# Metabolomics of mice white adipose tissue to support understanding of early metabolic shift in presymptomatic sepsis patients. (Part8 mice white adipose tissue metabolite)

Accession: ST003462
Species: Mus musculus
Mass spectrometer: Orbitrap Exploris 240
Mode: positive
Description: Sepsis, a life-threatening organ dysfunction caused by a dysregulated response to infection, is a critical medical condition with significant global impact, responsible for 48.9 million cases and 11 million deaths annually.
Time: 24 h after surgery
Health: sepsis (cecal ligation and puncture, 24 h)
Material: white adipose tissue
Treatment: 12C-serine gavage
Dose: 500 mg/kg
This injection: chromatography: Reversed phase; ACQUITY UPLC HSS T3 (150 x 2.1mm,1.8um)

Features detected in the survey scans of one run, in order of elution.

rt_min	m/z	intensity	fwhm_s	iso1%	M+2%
10.98	229.143	7.6e4	3	-	-
10.98	127.075	6.4e4	5	-	-
10.98	309.241	6.4e4	9	-	-
11.00	732.547	4.7e5	5	38	-
11.00	468.289	1.4e5	3	-	-
11.00	543.842	9.3e4	37	-	-
11.00	272.258	8.5e4	10	-	-
11.00	136.990	7.5e4	22	-	-
11.00	268.227	6.8e4	13	-	-
11.00	672.411	5.7e4	6	-	-
11.01	601.374	7.7e4	7	-	-
11.01	75.811	6.9e4	70	-	-
11.01	481.890	6.1e4	9	-	-
11.02	85.101	1.0e5	6	-	-
11.02	365.303	9.8e4	28	-	-
11.02	492.364	8.9e4	12	-	-
11.02	587.868	6.5e4	7	-	-
11.03	688.521	5.6e5	5	37	-
11.03	255.232	3.9e5	7	-	-
11.03	584.473	2.4e5	5	38	-
11.03	237.221	2.0e5	6	-	-
11.03	540.411	2.0e5	7	-	-
11.03	291.195	7.2e4	43	-	-
11.03	735.573	6.6e4	7	-	-
11.03	225.185	6.1e4	11	-	-
11.04	664.426	1.8e5	4	-	-
11.04	700.263	1.4e5	87	-	-
11.04	242.248	1.1e5	5	-	-
11.04	231.232	8.6e4	3	-	-
11.04	139.112	7.7e4	45	-	-
11.04	315.134	6.6e4	8	-	-
11.05	678.338	4.6e5	101	-	-
11.05	485.306	3.6e5	7	32	-
11.05	517.778	8.0e4	7	-	-
11.05	143.107	7.7e4	28	-	-
11.05	154.123	6.9e4	3	-	-
11.05	70.073	6.5e4	12	-	-
11.05	804.489	6.4e4	21	-	-
11.05	199.133	6.4e4	12	-	-
11.06	952.578	2.1e5	6	64	-
11.06	461.363	9.4e4	15	-	-
11.06	557.850	5.3e4	4	-	-
11.07	496.385	2.0e5	6	-	-
11.07	522.355	1.9e5	5	-	-
11.07	470.350	9.7e4	9	-	-
11.07	439.380	8.5e4	14	-	-
11.07	184.133	7.9e4	7	-	-
11.07	137.096	7.5e4	16	-	-
11.07	135.102	6.9e4	16	-	-
11.08	393.291	1.1e5	13	-	-
11.08	716.516	1.0e5	5	-	-
11.08	536.390	9.1e4	12	-	-
11.08	113.132	9.0e4	9	-	-
11.09	908.552	3.2e5	6	60	-
11.09	463.293	1.5e5	5	-	-
11.09	691.350	1.5e5	55	-	-
11.09	422.327	1.4e5	14	-	-
11.09	113.096	8.6e4	54	-	-
11.09	313.310	7.9e4	7	-	-
11.09	318.264	7.1e4	11	-	-
11.09	521.773	7.1e4	7	-	-
11.09	200.165	5.4e4	3	-	-
11.11	71.086	2.8e5	17	-	-
11.11	429.240	1.7e5	14	-	-
11.11	628.500	1.1e5	5	-	-
11.11	452.358	9.8e4	11	-	-
11.11	286.274	9.3e4	9	-	-
11.11	125.032	8.1e4	20	-	-
11.11	518.812	7.1e4	3	-	-
11.11	311.258	6.9e4	7	-	-
11.12	708.456	1.3e5	5	-	-
11.12	491.309	8.2e4	5	-	-
11.13	312.363	1.9e5	10	-	-
11.13	672.489	1.4e5	5	-	-
11.13	352.321	8.6e4	6	-	-
11.13	111.080	7.6e4	107	-	-
11.14	864.526	4.0e5	6	57	17
11.14	358.368	2.2e5	5	-	-
11.14	167.034	8.9e4	9	-	-
11.14	446.802	8.0e4	14	-	-
11.14	347.125	5.9e4	7	-	-
11.14	452.395	5.6e4	6	-	-
11.15	746.563	1.1e5	7	-	-
11.15	323.916	8.4e4	109	-	-
11.15	331.889	6.6e4	13	-	-
11.16	213.185	6.5e4	10	-	-
11.16	177.956	6.5e4	5	-	-
11.16	88.022	6.4e4	7	-	-
11.16	270.279	6.3e4	3	-	-
11.16	67.054	6.0e4	4	-	-
11.17	197.117	8.1e4	5	-	-
11.17	760.463	6.7e4	9	-	-
11.17	207.159	6.4e4	7	-	-
11.17	288.290	5.8e4	9	-	-
11.18	820.499	4.8e5	5	51	-
11.18	297.240	2.0e5	5	-	-
11.18	306.300	7.9e4	5	-	-
11.19	292.285	3.3e5	5	-	-
11.19	637.305	2.3e5	6	52	-
11.19	174.962	7.8e4	4	-	-
11.19	196.126	7.2e4	13	-	-
11.19	135.969	5.8e4	4	-	-
11.20	584.437	1.9e5	6	38	-
11.20	513.321	1.3e5	12	-	-
11.20	407.336	1.3e5	5	-	-
11.20	512.316	1.1e5	5	-	-
11.20	291.195	7.8e4	55	-	-
11.20	131.070	7.5e4	17	-	-
11.20	369.384	6.7e4	7	-	-
11.20	152.969	6.3e4	22	-	-
11.22	776.473	4.9e5	6	50	-
11.22	659.287	2.8e5	6	-	-
11.22	675.262	1.2e5	5	-	-
11.22	267.231	9.5e4	48	-	-
11.22	225.185	7.2e4	7	-	-
11.22	326.147	6.7e4	7	-	-
11.22	258.215	6.3e4	9	-	-
11.23	185.154	7.1e4	18	-	-
11.23	454.767	7.1e4	10	-	-
11.23	518.813	6.2e4	5	-	-
11.24	341.267	7.8e4	3	-	-
11.25	389.306	1.3e5	5	-	-
11.25	187.096	7.0e4	30	-	-
11.25	103.075	5.6e4	6	-	-
11.26	470.350	1.4e5	8	-	-
11.26	213.160	8.2e4	55	-	-
11.26	85.101	7.8e4	40	-	-
11.27	732.447	3.9e5	6	48	-
11.27	135.117	8.5e4	58	-	-
11.27	96.044	7.5e4	5	-	-
11.27	469.295	7.1e4	5	-	-
11.28	269.248	4.1e5	6	22	-
11.28	556.342	1.3e5	6	-	-
11.28	193.970	8.4e4	41	-	-
11.28	549.507	7.1e4	4	-	-
11.28	587.868	7.0e4	3	-	-
11.28	257.247	6.8e4	17	-	-
11.28	359.243	6.8e4	17	-	-
11.28	197.117	6.0e4	5	-	-
11.29	688.421	3.1e5	6	48	-
11.29	309.241	1.2e5	5	-	-
11.29	557.348	1.2e5	18	-	-
11.29	237.221	9.8e4	18	-	-
11.29	433.332	8.0e4	5	-	-
11.29	448.839	7.5e4	3	-	-
11.30	315.253	8.6e4	9	-	-
11.30	434.852	7.0e4	53	-	-
11.30	230.183	6.5e4	10	-	-
11.30	337.932	5.4e4	3	-	-
11.31	280.263	2.4e5	6	-	-
11.31	103.050	8.3e4	22	-	-
11.31	187.133	7.6e4	16	-	-
11.31	148.097	6.2e4	9	-	-
11.31	141.001	6.1e4	7	-	-
11.31	155.047	6.0e4	15	-	-
11.32	315.134	6.4e4	3	-	-
11.32	536.390	5.4e4	3	-	-
11.32	471.796	5.3e4	3	-	-
11.34	644.395	2.5e5	7	52	-
11.34	600.368	2.2e5	5	62	-
11.34	448.336	1.1e5	7	-	-
11.34	320.920	6.6e4	5	-	-
11.34	215.126	6.4e4	12	-	-
11.34	127.112	5.8e4	4	-	-
11.34	131.070	5.7e4	5	-	-
11.35	349.237	1.8e5	6	-	-
11.36	535.335	1.1e5	52	-	-
11.36	89.085	9.9e4	26	-	-
11.36	595.372	8.5e4	5	-	-
11.36	503.799	7.0e4	27	-	-
11.37	426.324	1.3e5	7	-	-
11.37	452.358	8.5e4	5	-	-
11.37	507.793	8.1e4	17	-	-
11.37	532.710	7.9e4	16	-	-
11.37	119.086	6.4e4	7	-	-
11.37	361.222	6.0e4	6	-	-
11.38	404.312	1.1e5	6	-	-
11.38	834.616	9.1e4	6	-	-
11.38	97.101	7.9e4	22	-	-
11.38	587.868	7.8e4	7	-	-
11.38	246.178	5.8e4	3	-	-
11.39	790.589	1.7e5	7	41	-
11.39	313.310	7.7e4	21	-	-
11.39	257.190	7.7e4	7	-	-
11.39	653.407	7.2e4	12	-	-
11.39	496.421	6.9e4	14	-	-
11.39	172.170	6.1e4	9	-	-
11.39	716.437	5.5e4	5	-	-
11.40	746.563	2.9e5	8	41	-
11.40	491.309	9.9e4	18	-	-
11.40	136.990	8.4e4	28	-	-
11.40	196.126	6.0e4	11	-	-
11.41	565.855	9.0e4	19	-	-
11.41	431.778	7.0e4	11	-	-
11.42	154.123	7.1e4	12	-	-
11.42	469.296	7.0e4	5	-	-
11.42	397.271	6.1e4	5	-	-
11.42	631.392	5.8e4	5	-	-
11.43	289.274	2.0e5	49	-	-
11.43	415.211	7.2e4	28	-	-
